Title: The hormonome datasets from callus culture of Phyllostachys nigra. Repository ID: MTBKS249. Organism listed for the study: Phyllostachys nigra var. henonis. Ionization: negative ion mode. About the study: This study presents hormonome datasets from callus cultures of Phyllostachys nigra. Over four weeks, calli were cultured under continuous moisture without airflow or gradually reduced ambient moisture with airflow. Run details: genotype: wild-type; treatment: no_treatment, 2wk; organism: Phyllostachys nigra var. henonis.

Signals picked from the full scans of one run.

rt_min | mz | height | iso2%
15.02 | 214.072 | 1.1e3 | -
15.05 | 209.014 | 9.2e2 | -
15.09 | 209.046 | 6.0e3 | -
15.12 | 209.082 | 3.2e4 | -
15.16 | 214.117 | 4.3e4 | -
15.16 | 209.155 | 1.3e3 | -
15.19 | 214.149 | 7.7e5 | -
15.24 | 209.119 | 6.0e4 | -
15.28 | 209.014 | 1.6e3 | -
15.31 | 209.057 | 1.7e3 | -
15.43 | 214.150 | 2.6e4 | -
15.51 | 209.155 | 1.8e3 | -
15.51 | 209.101 | 7.2e2 | -
15.54 | 209.014 | 1.4e3 | -
15.54 | 209.021 | 6.5e2 | -
15.55 | 209.057 | 1.7e3 | -
15.60 | 214.072 | 1.3e3 | -
15.60 | 214.063 | 1.6e3 | -
15.62 | 209.059 | 2.1e3 | -
15.62 | 209.021 | 1.2e3 | -
15.68 | 214.051 | 9.1e2 | -
15.71 | 209.014 | 1.4e3 | -
15.72 | 214.072 | 1.1e3 | -
15.73 | 214.036 | 1.0e3 | -
15.74 | 214.063 | 1.5e3 | -
15.74 | 209.155 | 1.6e3 | -
15.78 | 214.072 | 1.1e3 | -
15.81 | 209.014 | 1.2e3 | -
15.82 | 214.036 | 9.0e2 | -
15.84 | 214.072 | 1.4e3 | -
15.88 | 209.155 | 9.3e2 | -
15.91 | 214.003 | 1.8e3 | -
15.92 | 209.102 | 1.3e5 | -
15.95 | 214.150 | 8.0e2 | -
15.98 | 209.155 | 9.7e2 | -
15.99 | 214.154 | 1.4e3 | -
16.01 | 214.182 | 1.2e3 | -
16.02 | 214.036 | 1.0e3 | -
16.07 | 214.081 | 9.3e2 | -
16.09 | 209.057 | 1.6e3 | -
16.11 | 209.072 | 1.2e4 | -
16.12 | 214.063 | 1.8e3 | -
16.13 | 209.082 | 2.8e5 | -
16.14 | 209.101 | 2.8e5 | -
16.15 | 214.109 | 2.9e3 | -
16.22 | 214.153 | 1.9e3 | -
16.22 | 209.014 | 1.4e3 | -
16.24 | 214.003 | 1.7e3 | -
16.27 | 214.081 | 1.0e3 | -
16.30 | 209.155 | 1.4e3 | -
16.33 | 214.072 | 1.1e3 | -
16.35 | 214.081 | 1.1e3 | -
16.38 | 209.014 | 1.2e3 | -
16.44 | 209.021 | 1.0e3 | -
16.47 | 214.145 | 1.7e5 | -
16.52 | 214.088 | 1.1e3 | -
16.52 | 214.081 | 1.1e3 | -
16.55 | 214.003 | 1.6e3 | -
16.56 | 209.155 | 2.2e3 | -
16.62 | 214.036 | 8.6e2 | -
16.64 | 209.013 | 1.1e3 | -
16.68 | 214.036 | 1.5e3 | -
16.68 | 209.057 | 1.9e3 | -
16.69 | 214.153 | 3.2e3 | -
16.69 | 209.155 | 1.1e3 | -
16.72 | 214.080 | 1.0e3 | -
16.79 | 209.009 | 3.8e3 | -
16.80 | 209.005 | 6.2e3 | -
16.82 | 209.014 | 1.1e3 | -
16.84 | 209.155 | 1.8e3 | -
16.89 | 214.080 | 1.0e3 | -
16.91 | 214.003 | 1.4e3 | -
16.93 | 209.155 | 1.6e3 | -
16.93 | 214.072 | 1.6e3 | -
16.94 | 214.063 | 1.4e3 | -
16.94 | 208.940 | 3.7e3 | -
16.97 | 214.153 | 2.1e3 | -
16.97 | 209.102 | 1.3e3 | -
17.03 | 333.135 | 1.1e4 | -
17.03 | 333.229 | 2.6e3 | -
17.03 | 331.120 | 7.1e3 | -
17.04 | 333.219 | 2.6e3 | -
17.04 | 331.072 | 5.2e3 | -
17.04 | 333.183 | 9.1e3 | -
17.04 | 333.111 | 2.4e3 | -
17.11 | 333.156 | 5.6e3 | -
17.12 | 333.023 | 1.5e3 | -
17.12 | 331.187 | 2.7e3 | -
17.13 | 333.208 | 2.8e3 | -
17.13 | 333.111 | 2.2e3 | -
17.17 | 330.983 | 1.2e3 | -
17.18 | 331.205 | 2.3e3 | -
17.23 | 333.219 | 2.7e3 | -
17.26 | 331.213 | 9.1e4 | -
17.26 | 333.111 | 2.0e3 | -
17.28 | 331.249 | 8.7e4 | -
17.29 | 333.147 | 4.6e3 | -
17.31 | 333.023 | 1.7e3 | -
17.33 | 333.099 | 1.5e3 | -
17.34 | 333.229 | 3.2e3 | -
17.40 | 333.183 | 2.2e3 | -
17.41 | 333.100 | 2.4e3 | -
17.42 | 331.156 | 5.2e3 | -
17.43 | 333.111 | 1.9e3 | -
17.47 | 333.031 | 7.3e3 | -
17.48 | 333.219 | 2.0e3 | -
17.51 | 333.245 | 4.6e4 | -
17.52 | 331.240 | 5.8e6 | -
17.53 | 331.000 | 1.7e4 | -
17.57 | 333.192 | 1.8e4 | -
17.57 | 333.229 | 2.9e3 | -
17.62 | 331.131 | 2.1e3 | -
17.63 | 333.111 | 2.0e3 | -
17.63 | 331.104 | 5.2e3 | -
17.70 | 331.240 | 3.4e6 | -
17.70 | 333.245 | 2.6e4 | -
17.73 | 333.100 | 1.9e3 | -
17.75 | 331.104 | 6.4e3 | -
17.76 | 333.229 | 2.1e3 | -
17.84 | 331.257 | 8.3e3 | -
17.85 | 331.224 | 6.7e3 | -
17.86 | 333.182 | 2.7e3 | -
17.86 | 333.031 | 2.5e3 | -
17.88 | 331.213 | 8.7e4 | -
17.90 | 333.219 | 3.4e3 | -
17.91 | 331.177 | 9.6e4 | -
17.95 | 331.070 | 3.2e3 | -
17.95 | 333.111 | 2.2e3 | -
17.96 | 331.132 | 2.6e3 | -
17.99 | 331.167 | 3.1e3 | -
18.01 | 333.168 | 2.5e6 | -
18.02 | 331.250 | 2.2e5 | -
18.03 | 333.228 | 6.3e3 | -
18.04 | 333.255 | 5.7e3 | -
18.07 | 331.156 | 1.5e4 | -
18.10 | 333.219 | 2.1e3 | -
18.11 | 330.984 | 1.4e3 | -
18.11 | 333.285 | 2.2e3 | -
18.15 | 331.205 | 1.7e3 | -
18.16 | 331.132 | 1.6e3 | -
18.17 | 333.219 | 1.6e3 | -
18.19 | 331.250 | 2.4e5 | -
18.19 | 330.984 | 1.9e3 | -
18.21 | 333.256 | 5.7e3 | -
18.22 | 331.141 | 8.5e3 | -
18.23 | 333.135 | 9.3e3 | -
18.24 | 333.111 | 1.5e3 | -
18.27 | 333.157 | 5.7e3 | -
18.27 | 331.177 | 6.1e4 | -
18.28 | 333.219 | 1.6e3 | -
18.29 | 333.075 | 3.2e3 | -
18.31 | 333.208 | 2.2e3 | -
18.32 | 331.167 | 2.4e3 | -
18.32 | 331.132 | 1.7e3 | -
18.33 | 333.182 | 2.2e3 | -
18.33 | 333.023 | 1.8e3 | -
18.34 | 330.984 | 2.0e3 | -
18.35 | 333.220 | 1.4e3 | -
18.36 | 331.192 | 1.1e3 | -
18.39 | 331.240 | 1.4e4 | -
18.43 | 333.229 | 5.9e3 | -
18.43 | 331.167 | 3.2e3 | -
18.43 | 331.131 | 2.3e3 | -
18.47 | 331.204 | 2.7e3 | -
18.49 | 333.120 | 4.0e3 | -
18.54 | 328.149 | 2.0e3 | -
18.55 | 322.071 | 2.5e3 | -
18.55 | 328.159 | 2.9e3 | -
18.66 | 322.130 | 2.8e3 | -
18.67 | 322.115 | 1.7e3 | -
18.68 | 328.157 | 1.2e3 | -
18.68 | 322.186 | 2.0e3 | -
18.69 | 328.177 | 9.6e3 | -
18.69 | 328.141 | 2.9e3 | -
18.73 | 328.238 | 2.4e3 | -
18.74 | 328.202 | 4.5e3 | -
18.74 | 328.248 | 2.1e3 | -
18.74 | 328.120 | 1.8e3 | -
18.75 | 328.242 | 4.6e3 | -
18.82 | 328.139 | 8.4e3 | -
18.86 | 328.222 | 7.3e5 | -
18.89 | 328.149 | 1.4e3 | -
18.90 | 322.130 | 3.1e3 | -
18.95 | 328.157 | 2.1e3 | -
19.03 | 322.203 | 4.3e4 | -
19.03 | 328.158 | 1.9e3 | -
19.05 | 322.213 | 1.6e3 | -
19.08 | 328.149 | 3.8e3 | -
19.10 | 328.249 | 5.1e3 | -
19.11 | 322.115 | 1.7e3 | -
19.17 | 328.202 | 2.4e3 | -
19.17 | 322.094 | 2.5e3 | -
19.17 | 328.120 | 4.0e3 | -
19.20 | 322.131 | 3.6e3 | -
19.31 | 328.140 | 4.7e3 | -
19.33 | 322.175 | 1.6e4 | -
19.37 | 328.177 | 4.3e3 | -
19.39 | 328.232 | 4.6e3 | -
19.45 | 328.123 | 4.5e3 | -
19.46 | 322.130 | 2.7e3 | -
